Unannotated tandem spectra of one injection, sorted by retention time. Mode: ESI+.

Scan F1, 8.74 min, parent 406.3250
25-100%:
133.0867 135.1680 268.8448 294.3167 339.0418 360.3256 361.3274 362.3174 364.1989 367.3123 374.3219
5-25%:
173.1296 202.1281 338.8439

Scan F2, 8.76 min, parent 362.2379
25-100%:
226.9525 360.3231 362.2393
5-25%:
90.9742 131.0667 158.9641 227.0353 227.9509 230.0651 294.9651 323.1121
0-5%:
273.1065 324.8244 356.0929 358.8247

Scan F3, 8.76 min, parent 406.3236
25-100%:
406.3286
5-25%:
119.0884 135.0012 203.1817 217.1913 235.2135 258.2792 267.1467 294.9241 337.2368 341.1920 360.3153 360.3407 361.3303 362.3242 365.1140 404.3175
0-5%:
364.0462

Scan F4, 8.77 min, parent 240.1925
25-100%:
240.1962
5-25%:
111.0808 154.1199 181.1603 198.9935 200.2279 222.1884

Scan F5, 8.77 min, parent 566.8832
25-100%:
90.9752 91.0739 158.9639 226.9501 227.2063 362.9272 363.9285 429.3077 430.9166 530.8529 532.3607 532.8587 543.3802 564.4143 564.6079 564.7119 565.0536 565.3810

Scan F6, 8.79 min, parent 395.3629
25-100%:
133.1067 147.1172 159.1174 393.2050 395.3650
5-25%:
133.0401 145.0985 149.1276 157.0981 167.1478 173.1314 177.1611 215.1804 253.1989 255.2088 289.2828 393.2916 393.7811

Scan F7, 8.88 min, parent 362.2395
25-100%:
90.9771 226.9509 362.2399
5-25%:
150.1237 158.9622 219.0608 230.0562 237.0945 294.9379 331.9945 360.3213
0-5%:
96.9219 232.0558 238.8014 238.9398 316.1737 337.2918

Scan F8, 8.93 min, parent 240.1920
25-100%:
86.8687 125.0933 152.1048 153.1080 158.9650 163.1451 181.1542 185.1324 192.2318 197.9890 198.1235 219.0511

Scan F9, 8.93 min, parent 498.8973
25-100%:
158.9631 226.9519
5-25%:
90.9742 139.0732 184.8860 227.9591 295.9289 297.0323 322.8535 360.3217 362.9232 363.9272 371.1461 371.1729 425.2951 430.9128 465.4036 496.5942

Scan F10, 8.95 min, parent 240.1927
25-100%:
240.1953
5-25%:
90.9729 97.1018 128.1096 131.1163 152.1073 163.1450 181.1488 182.1601 211.1295 222.1875

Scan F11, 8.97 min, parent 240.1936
25-100%:
240.1950
5-25%:
107.0815 181.1569 182.1471 226.0285

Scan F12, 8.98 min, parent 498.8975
25-100%:
158.9643 226.9497 362.9179
5-25%:
90.9781 110.0677 111.1142 183.0050 203.1814 360.3375 363.9317 429.2906 430.9093 460.3433 465.3014 483.3495 496.4039 496.5655 496.8347

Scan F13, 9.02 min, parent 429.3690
25-100%:
226.9533 429.3713
5-25%:
90.9758 95.0861 135.1156 158.9282 158.9642 159.1214 163.1103 225.1682 271.2059 294.9293 313.2929 359.1684 362.9233 393.3531 411.3710 427.3354

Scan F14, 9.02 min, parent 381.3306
25-100%:
381.3330
5-25%:
107.9672 111.0789 139.9766 150.1264 156.1379 174.9306 198.1945 203.1395 226.9650 243.9396 276.7401 320.2818 322.3117 338.3366 379.2551 379.2977 379.3365

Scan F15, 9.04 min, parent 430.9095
25-100%:
90.9748 158.9642 226.9518 429.3697
5-25%:
150.1239 159.9484 173.1006 191.1470 201.1699 207.1386 215.1811 248.2459 249.1875 314.8765 360.3213 362.9291 386.2987 429.3033

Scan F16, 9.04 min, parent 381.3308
25-100%:
130.9689 139.1161 338.3446 381.3324
5-25%:
111.1271 137.0976 158.9582 169.1330 240.2616 242.9282 245.0764 293.3032 334.1705 348.3132 379.3363
0-5%:
340.7366

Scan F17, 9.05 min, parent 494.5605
25-100%:
494.5637
5-25%:
106.9521 270.3192 271.3159 298.3413 451.3568 452.3546
0-5%:
216.9276 226.9608 242.2833 269.3048 270.2364 290.9323 299.0471 357.1418 360.3195 378.8790 430.7072

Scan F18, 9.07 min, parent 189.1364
25-100%:
149.1206 189.1377
5-25%:
123.9676 147.9297 147.9466 174.1257

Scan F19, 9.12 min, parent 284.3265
25-100%:
284.3291
5-25%:
90.9749 148.9308 216.0747 216.9229 217.0823 240.2361 243.8869

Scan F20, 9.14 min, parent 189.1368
25-100%:
189.1387
5-25%:
135.0958 149.1168 149.9259 165.9408

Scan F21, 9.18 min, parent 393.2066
25-100%:
393.2103
5-25%:
90.9733 107.9650 150.0287 158.9624 167.0249 226.9545 259.1372 265.9609 285.8153 353.2707
0-5%:
108.0250 288.9260

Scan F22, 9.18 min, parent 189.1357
25-100%:
189.1389
5-25%:
149.1159

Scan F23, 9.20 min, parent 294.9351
25-100%:
90.9792 158.9651 226.9520
5-25%:
117.9705 123.1184 124.0854 150.8686 159.9711 161.1817 177.0826 193.1998 219.0964 227.0087 227.9644 236.1947 264.8911 293.1125 293.1568

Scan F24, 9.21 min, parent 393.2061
25-100%:
393.2104
5-25%:
158.9658 226.9517 254.8749 307.1585 326.1642 375.8018

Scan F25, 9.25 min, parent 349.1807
25-100%:
349.1835
5-25%:
158.9652 307.2621
0-5%:
96.0868 140.1127 142.1556 151.1542 156.1324 237.1430 242.0535 277.2658 279.1514 315.3101 328.8752 347.3100

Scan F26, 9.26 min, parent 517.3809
25-100%:
136.1086 222.9005 233.1171 236.9806 290.2664 514.5286 515.3519 515.5360 517.3799
5-25%:
106.9538 226.9572 234.1156 243.9429 343.2199 379.9323 381.2680 403.2969 446.8347

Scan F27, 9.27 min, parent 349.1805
25-100%:
349.1832
0-5%:
153.1351 174.7877 187.1417 189.1619 210.1851 235.9244 242.0501 252.2337 277.1363 289.0466 302.2378 304.2583 305.2694 321.3135 345.4279 347.1909 347.3058

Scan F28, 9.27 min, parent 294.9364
25-100%:
90.9759 158.9614 226.9517
5-25%:
90.9938 160.9132 182.1817 193.1905 195.0956 237.2162 249.1393 265.2365 293.1963 293.2576 294.9402

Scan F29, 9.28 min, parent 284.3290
25-100%:
282.8174 284.3300
5-25%:
129.9862 145.0579 177.1267 216.9091 216.9302 217.1026 244.1384

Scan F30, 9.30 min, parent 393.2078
25-100%:
393.2086
5-25%:
80.9465 90.9770 109.0637 149.0233 151.1470 191.0613 216.9272 226.9508 288.1074 290.0599 350.3472 379.2076 391.1676

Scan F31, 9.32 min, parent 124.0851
25-100%:
124.0858
5-25%:
83.0352

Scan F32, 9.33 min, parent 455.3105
25-100%:
413.2619 453.3540 453.5234 455.3143
5-25%:
90.9731 184.8918 200.9492 317.9166 371.2809 377.3300 382.3998 385.1676 421.2177 439.4236 452.5178
0-5%:
332.9228

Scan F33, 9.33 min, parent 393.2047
25-100%:
393.2094
5-25%:
130.1612 149.0305 158.9653 199.1476 226.9480 251.8961 255.9268 266.9641 324.8597 349.2861 391.1949 391.3287 391.3602

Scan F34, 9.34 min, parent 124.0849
25-100%:
105.9528 124.0880
5-25%:
82.0246 105.0483

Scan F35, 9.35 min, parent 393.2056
25-100%:
90.9751 113.1312 120.0044 158.9755 186.1308 216.9126 225.1469 227.9507 249.2154 256.1054 259.1466 265.9508 281.1805 300.2800 331.1716 362.1915 391.1835 391.2820

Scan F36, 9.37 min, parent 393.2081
25-100%:
393.2088
5-25%:
94.0241 149.0194 226.9592 265.9470 301.8471 318.8716 327.2348 345.2469 350.3504

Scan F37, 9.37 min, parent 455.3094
25-100%:
232.8958 249.9202 320.8611 371.1732 413.3910 452.5191 453.2256 453.5204
5-25%:
184.8889 242.2763 252.8672 270.3205 276.9410 317.1857 352.3985 390.9977 414.2574 453.3748

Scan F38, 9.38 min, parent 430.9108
25-100%:
158.9625 226.9502
5-25%:
90.9773 148.9284 215.1219 227.9554 228.9490 233.1084 265.9632 294.9411 318.9675 362.9294 362.9713 383.2990 391.3179 429.1787 429.3224 429.3844

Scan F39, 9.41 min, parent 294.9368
25-100%:
90.9753 158.9636 226.9507 227.9576
5-25%:
160.9694 161.1639 225.1113 226.1816 226.9935 228.9528

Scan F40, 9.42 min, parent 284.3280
25-100%:
284.3283
5-25%:
80.9467 80.9700 97.1003 150.0190 194.8686 208.1510 216.9218 217.0771 226.9515 238.9461 239.1524 253.1744 282.7014

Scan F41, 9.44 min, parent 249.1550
25-100%:
182.0029

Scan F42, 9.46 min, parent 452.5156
25-100%:
452.5211
5-25%:
200.2397 228.2679 242.2807 243.2172 243.2855 254.2813 264.2666 333.0369 362.9278 370.1789 450.8340
0-5%:
95.0812 123.1186 137.1398 270.3147 393.3565 450.2984

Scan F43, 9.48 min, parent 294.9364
25-100%:
90.9759 158.9618 226.9508
5-25%:
158.0234 159.9557 160.2050 172.9904 227.9585 228.9585 237.1097 260.2499

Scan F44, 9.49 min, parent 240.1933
25-100%:
240.1950
5-25%:
86.0990 97.0982 125.0959 137.1347 152.1054 158.9680 181.1593 222.1824

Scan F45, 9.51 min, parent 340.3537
25-100%:
340.3584
5-25%:
134.9966 139.1089 149.1328 270.9662 285.3072 296.2825 303.3054 322.2540 336.2397 337.8072 338.1035 338.3488
0-5%:
145.9322 229.1453 270.3277

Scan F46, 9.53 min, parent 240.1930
25-100%:
240.1945
5-25%:
90.9751 125.0935 158.9553 170.9675 199.1252 231.2133
0-5%:
152.1150 158.9829 199.1505

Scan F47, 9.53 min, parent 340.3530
25-100%:
340.3567
5-25%:
90.9731 136.1156 228.2451 252.8763 270.9724 301.2219 322.2464 338.1214 338.3505
0-5%:
308.8236

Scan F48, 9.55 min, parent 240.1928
25-100%:
240.1940
5-25%:
95.0806 107.0812 152.1047 163.1500 181.1625 216.0333 222.1814

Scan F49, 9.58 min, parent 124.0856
25-100%:
105.9537 124.0866

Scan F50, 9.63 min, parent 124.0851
25-100%:
105.9522 124.0885
5-25%:
111.0932 121.9636

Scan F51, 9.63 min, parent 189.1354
25-100%:
189.1374
5-25%:
87.0582 128.9312 144.9839 149.1205

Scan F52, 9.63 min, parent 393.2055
25-100%:
393.2069
5-25%:
90.9845 129.9842 145.0965 158.9615 175.1433 226.9568 265.9667 323.9384 350.3544 370.0777 391.2629
0-5%:
388.7110

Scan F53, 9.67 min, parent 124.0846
25-100%:
124.0862
5-25%:
105.9525

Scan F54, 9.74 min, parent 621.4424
25-100%:
226.9489 619.4597 621.4471
5-25%:
150.1258 151.0759 158.9627 200.9550 216.9198 395.3071 469.3065 485.3471 498.8959 554.3642 574.7828 597.7243 599.3798 618.4274 619.4101

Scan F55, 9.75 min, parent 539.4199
25-100%:
85.0990 90.9825 129.9874 226.9628 265.9611 268.3087 268.8370 336.9297 404.9160 469.3185 470.3677 536.5784 536.8619 537.2724 537.5845 539.4276
5-25%:
190.0171 406.3160

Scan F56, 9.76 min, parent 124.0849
25-100%:
83.0605 105.9543 124.0854
5-25%:
120.1416 121.9590

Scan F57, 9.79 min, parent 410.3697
25-100%:
95.0885 236.2059 241.2366 254.2404 331.2832 348.3240 376.3187 377.3269 408.3328
5-25%:
109.0988 159.1208 226.9538 268.2597 303.3151 350.3468 367.3794 393.3372 394.3579

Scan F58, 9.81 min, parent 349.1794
25-100%:
349.1813
5-25%:
95.0886 219.0546 224.2100 269.2650 269.3009 318.2469 321.3084 334.3226
0-5%:
128.1077 218.0395 297.9873 303.3016 307.3775 322.3073 347.0544 347.1916 347.3103

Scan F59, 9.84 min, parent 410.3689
25-100%:
156.1352 338.3461 348.3204 376.3246 377.3300
5-25%:
90.9751 100.0742 121.1015 128.1124 163.1456 184.1162 240.2243 309.2579 323.3159 331.2984 350.3398 408.1965 408.3496

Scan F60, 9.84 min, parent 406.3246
25-100%:
244.1578 360.3247 404.2974 406.3268
5-25%:
100.0722 125.0180 158.9605 269.9646 270.9904 304.2662 319.2847 337.1564 361.2074 374.2980

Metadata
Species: Homo sapiens
Acquired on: maXis
Material: hand skin swab
Method: maXis Impact, ESI positive
Time: 4 months after first collection (Time2)
Extract: ethanol-water (1:1)
Data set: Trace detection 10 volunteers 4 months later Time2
